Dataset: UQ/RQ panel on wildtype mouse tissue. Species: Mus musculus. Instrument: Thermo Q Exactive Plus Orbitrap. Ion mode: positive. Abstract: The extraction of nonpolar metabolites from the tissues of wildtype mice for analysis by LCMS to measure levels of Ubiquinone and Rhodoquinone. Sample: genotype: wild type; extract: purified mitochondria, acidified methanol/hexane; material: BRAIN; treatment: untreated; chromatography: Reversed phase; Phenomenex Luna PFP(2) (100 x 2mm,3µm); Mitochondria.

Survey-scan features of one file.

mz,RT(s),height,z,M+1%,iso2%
772.511,650,3.2e5,-,-,-
812.544,650,3.3e5,-,-,-
812.592,651,3.5e5,-,-,-
743.541,651,2.3e5,-,-,-
773.518,651,1.8e5,-,-,-
754.545,652,3.6e5,-,-,-
755.547,653,1.6e5,-,-,-
890.447,654,1.7e5,-,-,-
814.539,656,3.0e5,-,-,-
772.531,657,2.2e5,-,-,-
813.680,659,2.6e5,-,-,-
894.460,659,1.6e5,-,-,-
850.463,660,2.4e5,-,-,-
848.467,660,3.4e5,-,-,-
849.470,661,2.4e5,-,-,-
790.610,678,3.1e5,-,-,-
884.555,683,2.0e5,-,-,-
